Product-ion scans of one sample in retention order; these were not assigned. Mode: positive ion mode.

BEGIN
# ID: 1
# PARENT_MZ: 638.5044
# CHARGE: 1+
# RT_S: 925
Masse 620.476 Int. 2.3
Masse 186.034 Int. 16.1
Masse 185.007 Int. 32.8
Masse 183.993 Int. 100.0
END

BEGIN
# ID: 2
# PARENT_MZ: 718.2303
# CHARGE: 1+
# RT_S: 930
Masse 700.637 Int. 7.5
Masse 659.411 Int. 7.1
Masse 453.431 Int. 12.8
Masse 380.258 Int. 16.0
Masse 361.025 Int. 8.3
Masse 357.069 Int. 13.9
Masse 356.071 Int. 10.4
Masse 355.072 Int. 10.2
Masse 237.080 Int. 12.7
Masse 184.074 Int. 100.0
END

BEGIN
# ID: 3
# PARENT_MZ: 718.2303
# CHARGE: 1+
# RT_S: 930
Masse 700.572 Int. 70.3
Masse 699.584 Int. 100.0
Masse 683.343 Int. 24.2
Masse 682.582 Int. 24.4
Masse 668.991 Int. 36.4
Masse 659.561 Int. 36.5
Masse 431.151 Int. 36.9
Masse 430.110 Int. 32.9
Masse 380.262 Int. 32.2
Masse 183.992 Int. 22.3
END

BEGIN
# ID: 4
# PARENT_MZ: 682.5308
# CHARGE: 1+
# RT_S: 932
Masse 186.079 Int. 13.9
Masse 185.078 Int. 28.7
Masse 184.074 Int. 100.0
END

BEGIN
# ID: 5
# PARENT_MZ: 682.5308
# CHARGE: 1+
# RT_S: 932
Masse 664.360 Int. 9.6
Masse 648.517 Int. 7.6
Masse 626.402 Int. 46.4
Masse 625.660 Int. 14.7
Masse 592.263 Int. 3.1
Masse 570.442 Int. 8.6
Masse 569.677 Int. 3.8
Masse 185.983 Int. 12.4
Masse 184.997 Int. 29.3
Masse 184.010 Int. 100.0
END

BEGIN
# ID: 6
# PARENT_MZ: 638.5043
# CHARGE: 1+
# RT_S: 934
Masse 186.079 Int. 15.9
Masse 185.078 Int. 31.0
Masse 184.074 Int. 100.0
END

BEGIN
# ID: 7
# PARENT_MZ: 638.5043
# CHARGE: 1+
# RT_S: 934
Masse 620.499 Int. 10.4
Masse 578.178 Int. 3.8
Masse 575.586 Int. 2.9
Masse 186.017 Int. 17.9
Masse 185.013 Int. 36.9
Masse 184.006 Int. 100.0
END

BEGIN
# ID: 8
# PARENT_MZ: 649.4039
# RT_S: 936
Masse 631.519 Int. 4.3
Masse 593.288 Int. 100.0
Masse 591.717 Int. 2.0
Masse 537.289 Int. 17.0
Masse 536.502 Int. 2.7
Masse 339.277 Int. 2.9
END

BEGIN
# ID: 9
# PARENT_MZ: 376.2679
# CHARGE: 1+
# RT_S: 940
Masse 359.219 Int. 17.5
Masse 358.306 Int. 72.4
Masse 348.295 Int. 7.4
Masse 340.275 Int. 11.9
Masse 318.312 Int. 15.9
Masse 316.098 Int. 8.0
Masse 295.259 Int. 10.2
Masse 294.175 Int. 100.0
Masse 278.201 Int. 12.5
Masse 221.192 Int. 10.4
END

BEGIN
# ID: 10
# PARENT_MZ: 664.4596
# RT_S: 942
Masse 608.399 Int. 10.0
Masse 552.336 Int. 16.9
Masse 551.331 Int. 4.0
Masse 496.272 Int. 11.9
Masse 495.272 Int. 3.3
Masse 186.079 Int. 13.5
Masse 185.078 Int. 29.4
Masse 184.074 Int. 100.0
END

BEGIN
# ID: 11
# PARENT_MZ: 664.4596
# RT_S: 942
Masse 646.580 Int. 5.0
Masse 608.433 Int. 100.0
Masse 607.687 Int. 23.4
Masse 606.929 Int. 4.2
Masse 552.345 Int. 19.9
Masse 551.306 Int. 7.6
Masse 185.035 Int. 4.2
Masse 184.049 Int. 14.9
END

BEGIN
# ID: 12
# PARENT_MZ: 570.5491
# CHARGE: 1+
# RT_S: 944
Masse 553.525 Int. 5.3
Masse 552.496 Int. 8.2
Masse 496.574 Int. 12.4
Masse 328.308 Int. 11.4
Masse 272.302 Int. 100.0
Masse 254.261 Int. 20.0
Masse 225.130 Int. 47.7
Masse 207.246 Int. 5.3
Masse 149.041 Int. 7.4
Masse 135.086 Int. 9.5
END

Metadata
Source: Homo sapiens
Instrument: LTQ Orbitrap Velos
Treatment: SARS-CoV-2 infection (USA-WA1/2020)
Material: cells
Strain: HEK293T-ACE2
Time: 24 h
Dataset: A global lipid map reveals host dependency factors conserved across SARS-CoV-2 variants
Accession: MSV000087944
